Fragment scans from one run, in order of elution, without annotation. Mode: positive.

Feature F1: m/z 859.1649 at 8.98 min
MAJOR (above 15% of base peak): 192.148 / 215.021 / 239.095 / 242.908 / 356.079 / 437.973 / 479.984 / 573.213 / 581.316 / 600.501 / 601.509 / 679.346 / 695.445 / 735.617 / 741.525 / 777.007 / 782.589 / 809.606 / 822.593 / 857.194 / 857.658 / 859.161
MINOR (below 15%): 184.072 / 285.023 / 294.982 / 521.370 / 738.547 / 786.462

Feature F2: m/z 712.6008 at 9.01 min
MAJOR (above 15% of base peak): 237.231 / 281.147 / 474.375 / 575.502 / 586.211 / 611.501 / 709.545 / 710.594 / 712.610
MINOR (below 15%): 173.130 / 206.130 / 223.126 / 281.213 / 300.289 / 309.856 / 337.269 / 361.186 / 369.351 / 406.322 / 481.270 / 491.202 / 508.291 / 523.993 / 573.483 / 617.578 / 661.450 / 685.922 / 710.759

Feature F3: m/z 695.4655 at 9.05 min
MAJOR (above 15% of base peak): 323.198 / 505.351 / 577.524 / 597.496 / 692.446 / 693.451
MINOR (below 15%): 188.942 / 233.176 / 285.005 / 288.131 / 299.257 / 310.313 / 351.263 / 357.188 / 370.287 / 426.998 / 438.205 / 483.384 / 484.374 / 506.354 / 507.363 / 575.297 / 575.501 / 577.469 / 579.504 / 609.908 / 620.381 / 692.541

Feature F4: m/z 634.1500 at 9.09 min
MAJOR (above 15% of base peak): 357.067 / 358.068 / 634.149
MINOR (below 15%): 223.064 / 224.066 / 225.059 / 226.048 / 226.053 / 270.975 / 282.051 / 283.047 / 285.005 / 286.007 / 287.007 / 288.013 / 299.061 / 300.060 / 301.055 / 302.068 / 343.017 / 344.015 / 355.067 / 356.070 / 359.062 / 361.025 / 362.025 / 373.096 / 375.077

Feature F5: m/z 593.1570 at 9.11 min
MAJOR (above 15% of base peak): 225.035 / 239.096 / 240.097 / 267.003 / 268.979 / 281.052 / 285.011 / 286.011 / 287.006 / 299.064 / 300.069 / 301.067 / 303.019 / 326.966 / 344.977 / 355.067 / 356.071 / 357.063 / 400.989 / 418.988
MINOR (below 15%): 283.036 / 289.014 / 304.033 / 305.015 / 375.094 / 401.984 / 590.566 / 591.587

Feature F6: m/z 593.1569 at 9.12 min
MAJOR (above 15% of base peak): 225.041 / 239.097 / 267.005 / 268.010 / 268.982 / 281.048 / 285.012 / 287.004 / 299.059 / 300.060 / 303.014 / 344.979 / 355.072 / 357.069 / 400.990 / 418.995
MINOR (below 15%): 286.028 / 288.006 / 304.021 / 305.020 / 326.969 / 337.073 / 356.068 / 374.080 / 404.005 / 415.028 / 420.006 / 421.996

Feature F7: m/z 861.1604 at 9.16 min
MAJOR (above 15% of base peak): 184.078 / 361.030 / 602.520 / 859.169 / 861.161
MINOR (below 15%): 209.128 / 283.027 / 288.008 / 300.066 / 302.042 / 315.272 / 316.285 / 355.058 / 357.076 / 419.033 / 432.694 / 493.755 / 538.186 / 581.248 / 604.289 / 605.018 / 623.509 / 633.140 / 673.289 / 695.523 / 802.005 / 847.779 / 857.759

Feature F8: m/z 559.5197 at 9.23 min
MAJOR (above 15% of base peak): 559.513
MINOR (below 15%): 210.820 / 224.106 / 225.099 / 231.115 / 248.131 / 289.028 / 311.148 / 359.075 / 361.327 / 374.864 / 401.418 / 449.125 / 453.236 / 501.204 / 501.313 / 541.378 / 556.586 / 557.390 / 557.430 / 557.471

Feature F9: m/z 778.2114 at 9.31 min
MAJOR (above 15% of base peak): 223.065 / 281.051 / 299.065 / 355.069 / 356.068 / 357.071 / 359.027 / 429.090
MINOR (below 15%): 207.998 / 224.068 / 225.042 / 227.021 / 267.000 / 285.007 / 300.057 / 301.059 / 358.066 / 360.034 / 362.024 / 372.099 / 373.085 / 374.102 / 415.037 / 430.093 / 431.091 / 775.622 / 775.676 / 776.626

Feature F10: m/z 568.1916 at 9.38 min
MAJOR (above 15% of base peak): 223.062 / 237.081 / 238.079 / 281.050 / 285.009 / 299.061 / 300.062 / 310.312 / 355.069
MINOR (below 15%): 221.087 / 225.043 / 226.052 / 227.018 / 267.005 / 267.994 / 282.289 / 291.038 / 301.056 / 302.054 / 312.093 / 341.019 / 343.243 / 344.985 / 360.027 / 373.080 / 393.287 / 416.047 / 475.250

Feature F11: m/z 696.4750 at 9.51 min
MAJOR (above 15% of base peak): 227.124 / 233.169 / 252.964 / 257.222 / 337.115 / 339.290 / 340.281 / 357.066 / 415.236 / 511.404 / 525.019 / 526.963 / 575.303 / 575.385 / 575.502 / 576.502 / 577.502 / 578.529 / 597.475 / 598.502 / 599.501 / 631.401 / 693.128 / 694.110 / 694.169 / 694.436 / 694.578 / 694.716

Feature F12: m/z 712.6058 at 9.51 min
MAJOR (above 15% of base peak): 237.073 / 474.376 / 573.478 / 575.508 / 589.518 / 673.491 / 709.562 / 710.605 / 712.616
MINOR (below 15%): 221.082 / 235.168 / 236.151 / 237.093 / 255.211 / 262.261 / 303.225 / 306.280 / 404.906 / 436.378 / 442.270 / 454.299 / 456.365 / 475.385 / 561.359 / 571.466 / 709.521 / 710.262 / 710.671

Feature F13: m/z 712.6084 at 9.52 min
MAJOR (above 15% of base peak): 182.892 / 216.048 / 225.050 / 237.079 / 255.154 / 261.219 / 315.108 / 383.307 / 385.778 / 415.032 / 433.328 / 474.378 / 475.392 / 508.419 / 575.504 / 591.523 / 632.487 / 709.166 / 709.553 / 710.504 / 710.857 / 712.600
MINOR (below 15%): 236.146 / 283.144 / 313.247 / 423.351 / 435.854 / 710.659

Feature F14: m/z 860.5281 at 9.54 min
MAJOR (above 15% of base peak): 229.035 / 237.075 / 239.078 / 268.213 / 313.269 / 358.044 / 371.240 / 399.293 / 481.388 / 489.245 / 551.502 / 555.360 / 602.513 / 607.300 / 623.420 / 636.405 / 687.517 / 695.470 / 698.953 / 857.188 / 858.176 / 858.552 / 858.738 / 860.532
MINOR (below 15%): 257.235 / 288.135 / 344.848 / 743.061

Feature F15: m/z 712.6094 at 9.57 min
MAJOR (above 15% of base peak): 709.170 / 710.167 / 712.610
MINOR (below 15%): 210.088 / 236.207 / 247.888 / 268.997 / 312.788 / 313.276 / 323.145 / 328.251 / 364.321 / 398.091 / 428.361 / 447.300 / 456.419 / 458.188 / 466.915 / 474.375 / 475.398 / 476.004 / 571.468 / 574.487 / 575.354 / 575.520 / 683.514 / 710.598 / 711.099

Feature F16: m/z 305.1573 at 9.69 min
MAJOR (above 15% of base peak): 172.065 / 238.220 / 289.115 / 305.158
MINOR (below 15%): 176.856 / 277.187 / 303.140

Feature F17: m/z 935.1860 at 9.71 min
MAJOR (above 15% of base peak): 933.185 / 935.185
MINOR (below 15%): 204.106 / 223.068 / 285.003 / 345.988 / 355.067 / 356.062 / 357.079 / 359.032 / 359.202 / 361.028 / 416.037 / 417.054 / 418.036 / 431.083 / 434.080 / 443.297 / 448.295 / 476.016 / 477.003 / 598.859 / 618.286 / 641.429 / 931.217 / 931.592 / 931.723 / 932.226

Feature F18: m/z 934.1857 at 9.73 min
MAJOR (above 15% of base peak): 299.054 / 355.076 / 357.055 / 361.022 / 415.052 / 416.044 / 417.021 / 931.229 / 932.216 / 934.187
MINOR (below 15%): 198.861 / 261.892 / 300.074 / 305.038 / 356.076 / 358.053 / 359.057 / 418.036 / 421.007 / 461.955 / 480.966 / 491.051 / 565.071 / 617.518 / 784.354 / 808.603 / 930.230 / 931.729

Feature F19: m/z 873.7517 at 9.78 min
MAJOR (above 15% of base peak): 189.162 / 197.152 / 279.230 / 280.236 / 281.243 / 339.290 / 351.279 / 424.360 / 442.293 / 577.513 / 578.520 / 591.497 / 592.523 / 593.277 / 617.515 / 619.518 / 620.547 / 817.481 / 870.192
MINOR (below 15%): 179.118 / 239.090 / 239.996 / 251.240 / 261.091 / 618.534 / 656.378 / 707.638 / 871.254

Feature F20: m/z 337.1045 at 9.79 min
MAJOR (above 15% of base peak): 256.264 / 257.266
MINOR (below 15%): 214.217 / 225.094 / 254.249 / 254.874 / 277.170 / 284.288 / 301.133

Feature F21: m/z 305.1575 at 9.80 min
MAJOR (above 15% of base peak): 305.155
MINOR (below 15%): 185.110 / 185.880 / 218.887 / 225.119 / 259.901 / 286.211 / 288.267 / 290.245

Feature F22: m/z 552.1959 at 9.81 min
MAJOR (above 15% of base peak): 207.032 / 223.063 / 224.061 / 225.044 / 226.040 / 227.022 / 239.090 / 240.097 / 267.002 / 281.050 / 285.007 / 286.012 / 299.061 / 300.061 / 303.019 / 355.070 / 356.070 / 359.027 / 360.025 / 550.629
MINOR (below 15%): 226.060 / 282.050 / 287.014 / 288.012 / 301.062 / 341.018 / 357.061 / 373.078

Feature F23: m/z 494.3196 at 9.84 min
MAJOR (above 15% of base peak): 253.042 / 307.102 / 309.103 / 310.110 / 365.172 / 441.795
MINOR (below 15%): 227.106 / 254.038 / 270.870 / 271.067 / 366.173 / 409.456 / 421.228 / 477.815 / 492.431

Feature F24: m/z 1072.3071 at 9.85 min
MAJOR (above 15% of base peak): 299.062 / 355.071 / 356.069 / 359.027 / 371.099 / 372.098 / 373.077 / 429.094 / 430.090 / 445.120
MINOR (below 15%): 224.068 / 227.022 / 281.049 / 285.012 / 297.081 / 301.068 / 302.054 / 341.016 / 357.065 / 360.030 / 361.027 / 415.034 / 416.034 / 431.081 / 446.121 / 447.112 / 448.096 / 503.103

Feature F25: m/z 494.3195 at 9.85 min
MAJOR (above 15% of base peak): 253.039 / 309.107 / 310.106 / 365.165 / 372.215
MINOR (below 15%): 181.050 / 218.194 / 253.295 / 254.040 / 283.163 / 291.106 / 292.816 / 320.794 / 324.116 / 333.317 / 343.183 / 363.173 / 367.175 / 397.102 / 403.084 / 405.666 / 491.443

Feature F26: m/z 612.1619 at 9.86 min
MAJOR (above 15% of base peak): 223.064 / 225.043 / 227.022 / 281.050 / 285.010 / 299.063 / 300.064 / 355.069 / 356.072
MINOR (below 15%): 224.068 / 226.045 / 227.046 / 228.014 / 239.093 / 241.096 / 266.993 / 267.998 / 268.997 / 282.043 / 282.062 / 286.009 / 287.005 / 297.076 / 358.072 / 373.076 / 375.089 / 416.036 / 610.342

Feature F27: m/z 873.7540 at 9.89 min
MAJOR (above 15% of base peak): 184.072 / 206.020 / 251.246 / 252.239 / 262.217 / 264.276 / 279.231 / 284.000 / 285.000 / 307.284 / 313.273 / 526.476 / 577.515 / 577.775 / 578.522 / 591.500 / 593.266 / 601.732 / 617.518 / 618.520 / 768.450 / 844.583 / 869.729 / 870.732 / 871.715 / 872.190
MINOR (below 15%): 429.276 / 857.748

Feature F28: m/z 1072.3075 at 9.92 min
MAJOR (above 15% of base peak): 299.062 / 355.071 / 356.067 / 359.032 / 371.098 / 372.100 / 429.087
MINOR (below 15%): 223.065 / 281.053 / 283.046 / 285.006 / 300.068 / 341.018 / 356.121 / 357.064 / 360.028 / 361.024 / 373.085 / 415.034 / 430.088 / 431.085 / 433.080 / 434.056 / 445.123 / 504.120 / 515.289 / 587.013 / 777.497

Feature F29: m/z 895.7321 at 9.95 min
MAJOR (above 15% of base peak): 895.736
MINOR (below 15%): 184.071 / 223.065 / 279.233 / 299.076 / 313.286 / 321.241 / 436.156 / 557.210 / 575.515 / 576.511 / 577.523 / 578.513 / 591.499 / 592.496 / 599.501 / 601.529 / 603.534 / 617.507 / 617.533 / 641.531 / 724.611 / 807.428 / 808.014 / 816.561 / 876.521 / 893.571 / 893.721

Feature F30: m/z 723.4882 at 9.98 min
MAJOR (above 15% of base peak): 495.271 / 496.265 / 551.329 / 552.327 / 607.393 / 608.394
MINOR (below 15%): 191.111 / 209.121 / 236.149 / 248.131 / 282.280 / 304.140 / 327.285 / 478.314 / 554.361 / 564.512 / 587.248 / 596.463 / 604.540 / 608.442 / 611.493 / 663.442 / 685.435 / 686.445 / 720.458 / 720.675 / 720.730 / 723.497

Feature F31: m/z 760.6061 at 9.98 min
MAJOR (above 15% of base peak): 184.070 / 223.061 / 239.095 / 266.995 / 299.060 / 344.979 / 355.066 / 359.026 / 400.986 / 415.039 / 418.998 / 420.990 / 476.004 / 489.057 / 498.384 / 499.377 / 502.414 / 534.971 / 549.494 / 575.505 / 577.521 / 590.534 / 673.534 / 674.537 / 675.548 / 757.536 / 758.591 / 760.605

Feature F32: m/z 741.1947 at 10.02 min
MAJOR (above 15% of base peak): 225.042 / 239.096 / 281.051 / 299.061 / 300.062 / 341.019 / 344.977 / 355.071 / 359.029 / 360.029 / 415.036 / 474.378 / 738.626 / 739.627
MINOR (below 15%): 221.084 / 236.148 / 282.051 / 285.009 / 301.056 / 326.962 / 342.017 / 356.071 / 361.025 / 416.033 / 417.036 / 475.382 / 482.382 / 500.392

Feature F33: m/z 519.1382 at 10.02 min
MAJOR (above 15% of base peak): 281.051 / 283.028 / 299.063 / 300.063 / 326.975 / 344.976 / 359.030
MINOR (below 15%): 207.036 / 221.083 / 222.089 / 223.064 / 225.042 / 239.095 / 282.058 / 301.055 / 302.051 / 303.013 / 324.996 / 325.975 / 327.976 / 341.019 / 343.000 / 345.975 / 347.973 / 355.064 / 415.035 / 416.038 / 517.455

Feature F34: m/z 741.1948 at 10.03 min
MAJOR (above 15% of base peak): 225.044 / 239.096 / 281.052 / 299.062 / 300.062 / 341.017 / 359.028 / 415.037 / 474.378 / 500.395 / 738.623 / 739.628
MINOR (below 15%): 236.151 / 240.093 / 282.052 / 285.008 / 301.059 / 326.967 / 344.976 / 355.071 / 356.070 / 360.030 / 361.027 / 416.037 / 456.368 / 475.380 / 482.383 / 501.398

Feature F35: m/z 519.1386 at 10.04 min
MAJOR (above 15% of base peak): 225.043 / 265.021 / 281.052 / 283.034 / 299.062 / 300.060 / 344.977 / 345.978
MINOR (below 15%): 191.108 / 209.016 / 213.005 / 223.063 / 227.017 / 239.111 / 240.101 / 264.137 / 282.053 / 285.033 / 301.067 / 324.989 / 326.966 / 341.016 / 344.005 / 359.040 / 360.024 / 363.977 / 415.031 / 458.277

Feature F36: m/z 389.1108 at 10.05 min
MAJOR (above 15% of base peak): 207.034 / 223.062 / 225.043 / 299.061
MINOR (below 15%): 209.018 / 210.009 / 226.043 / 227.035 / 228.026 / 233.094 / 238.146 / 243.054 / 250.969 / 254.960 / 265.157 / 267.002 / 268.988 / 270.981 / 281.051 / 282.107 / 283.034 / 285.008 / 300.061 / 302.019 / 304.026 / 341.195 / 356.069 / 387.230

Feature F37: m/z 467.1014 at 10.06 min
MAJOR (above 15% of base peak): 227.036 / 227.064 / 251.105 / 326.985 / 329.231 / 343.012 / 345.002 / 360.026 / 361.025 / 362.025 / 422.437 / 467.098
MINOR (below 15%): 215.123 / 228.043 / 253.056 / 285.038 / 287.010 / 301.058 / 326.795 / 329.185 / 341.024 / 342.019 / 344.017 / 363.027 / 367.744 / 407.187 / 417.449 / 447.283

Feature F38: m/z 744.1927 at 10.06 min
MAJOR (above 15% of base peak): 225.041 / 239.095 / 281.053 / 299.063 / 300.064 / 341.016 / 344.976 / 355.071 / 359.027 / 415.038 / 416.036 / 740.633
MINOR (below 15%): 221.081 / 227.039 / 283.050 / 285.007 / 287.025 / 301.063 / 326.967 / 342.996 / 343.018 / 345.976 / 356.070 / 360.032 / 361.026 / 417.039 / 475.386 / 741.633

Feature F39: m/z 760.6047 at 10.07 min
MAJOR (above 15% of base peak): 184.073 / 221.084 / 223.062 / 239.097 / 281.051 / 285.004 / 299.061 / 341.017 / 355.074 / 359.029 / 360.031 / 372.103 / 415.037 / 417.033 / 429.083 / 498.374 / 502.409 / 673.536 / 674.538 / 674.569 / 760.600
MINOR (below 15%): 225.042 / 266.997 / 285.028 / 300.059 / 342.020 / 344.981 / 418.995

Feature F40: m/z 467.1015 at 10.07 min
MAJOR (above 15% of base peak): 281.056 / 343.015 / 361.028 / 362.030 / 467.101
MINOR (below 15%): 189.172 / 212.249 / 225.040 / 227.042 / 230.251 / 283.043 / 284.053 / 285.023 / 297.085 / 327.981 / 329.998 / 337.105 / 340.055 / 345.000 / 353.761 / 356.070 / 359.036 / 360.033 / 363.023 / 381.048 / 382.343 / 385.869 / 465.251

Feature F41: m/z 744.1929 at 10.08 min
MAJOR (above 15% of base peak): 226.046 / 239.092 / 281.048 / 299.062 / 300.063 / 301.056 / 341.015 / 344.975 / 355.070 / 359.028 / 360.031 / 415.033 / 416.036 / 740.628 / 741.631
MINOR (below 15%): 225.049 / 241.090 / 285.014 / 302.063 / 342.029 / 362.993 / 417.035 / 431.084 / 474.384 / 476.383 / 503.403 / 601.515 / 742.630

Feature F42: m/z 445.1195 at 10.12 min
MAJOR (above 15% of base peak): 225.041 / 227.029 / 281.283 / 324.983 / 340.062 / 341.008 / 359.028 / 361.026
MINOR (below 15%): 190.931 / 207.035 / 253.064 / 263.148 / 268.982 / 281.148 / 303.015 / 318.092 / 329.203 / 343.013 / 362.011 / 399.226 / 399.268 / 400.924 / 443.317

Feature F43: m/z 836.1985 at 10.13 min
MAJOR (above 15% of base peak): 223.072 / 227.022 / 239.095 / 273.165 / 299.062 / 326.968 / 342.024 / 346.964 / 355.072 / 359.025 / 360.031 / 373.096 / 400.983 / 401.979 / 402.983 / 415.035 / 416.038 / 418.988 / 432.100 / 464.261 / 475.007 / 489.060 / 489.098 / 563.081 / 565.069 / 605.562 / 833.611
MINOR (below 15%): 282.057

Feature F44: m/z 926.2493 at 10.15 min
MAJOR (above 15% of base peak): 223.065 / 299.064 / 355.069 / 356.069 / 357.066 / 359.026 / 371.100 / 429.088 / 430.091 / 922.011 / 923.013
MINOR (below 15%): 224.064 / 225.044 / 281.051 / 285.008 / 297.083 / 300.060 / 301.057 / 341.017 / 342.020 / 358.061 / 360.027 / 372.104 / 373.084 / 415.033 / 431.091 / 432.091 / 924.018

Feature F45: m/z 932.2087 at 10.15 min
MAJOR (above 15% of base peak): 223.061 / 299.072 / 355.070 / 356.074 / 357.068 / 358.068 / 359.026 / 429.086 / 431.089 / 932.205
MINOR (below 15%): 281.058 / 285.019 / 286.008 / 298.083 / 300.065 / 342.013 / 359.059 / 360.029 / 361.027 / 371.096 / 372.105 / 373.093 / 374.102 / 415.037 / 430.093 / 432.088 / 504.120 / 506.107

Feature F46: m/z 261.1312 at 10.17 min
MAJOR (above 15% of base peak): 261.134
MINOR (below 15%): 176.145 / 184.096 / 206.119 / 209.897 / 244.110

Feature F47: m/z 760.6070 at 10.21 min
MAJOR (above 15% of base peak): 184.077 / 223.062 / 236.145 / 498.383 / 499.396 / 500.386 / 502.424 / 673.545 / 674.559 / 686.564 / 701.534 / 760.611
MINOR (below 15%): 177.145 / 299.067 / 300.048 / 326.312 / 349.139 / 373.079 / 393.295 / 501.672 / 505.225 / 548.541 / 551.517 / 575.499 / 590.468 / 592.444 / 615.482 / 675.537

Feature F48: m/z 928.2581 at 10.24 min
MAJOR (above 15% of base peak): 285.008 / 299.056 / 355.072 / 356.076 / 357.066 / 359.028 / 371.100 / 373.083 / 429.093 / 760.605 / 924.019
MINOR (below 15%): 223.062 / 239.098 / 266.997 / 286.008 / 341.017 / 358.062 / 359.094 / 430.090 / 431.103 / 432.092 / 445.119 / 563.069 / 576.524 / 632.223 / 809.656 / 924.768 / 924.801

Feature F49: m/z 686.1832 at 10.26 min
MAJOR (above 15% of base peak): 223.065 / 225.045 / 266.996 / 281.049 / 285.012 / 299.065 / 300.063 / 301.062 / 303.018 / 355.069 / 359.030 / 429.093
MINOR (below 15%): 207.030 / 222.226 / 224.063 / 227.023 / 229.002 / 260.252 / 282.058 / 297.076 / 356.072 / 357.067 / 360.031 / 371.098 / 374.097 / 399.024 / 479.329 / 575.504

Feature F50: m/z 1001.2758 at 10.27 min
MAJOR (above 15% of base peak): 299.064 / 300.067 / 341.017 / 355.066 / 356.074 / 357.078 / 358.068 / 359.031 / 359.068 / 361.023 / 371.098 / 372.099 / 373.090 / 429.086
MINOR (below 15%): 225.042 / 225.067 / 286.012 / 301.082 / 356.131 / 363.031 / 415.039 / 427.145 / 431.072 / 446.138 / 490.141 / 619.310 / 795.485 / 944.235

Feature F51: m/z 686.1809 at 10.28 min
MAJOR (above 15% of base peak): 223.065 / 225.045 / 281.050 / 285.010 / 299.061 / 300.064 / 355.069 / 356.070 / 359.026 / 429.088
MINOR (below 15%): 207.033 / 224.066 / 226.039 / 227.019 / 267.002 / 282.053 / 286.012 / 287.008 / 297.081 / 298.082 / 301.059 / 341.017 / 357.066 / 361.025 / 371.094 / 373.093 / 430.088 / 431.087

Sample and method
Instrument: maXis
Method: C18 reversed phase, ESI, maXis Q-TOF
Run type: blank
Dataset: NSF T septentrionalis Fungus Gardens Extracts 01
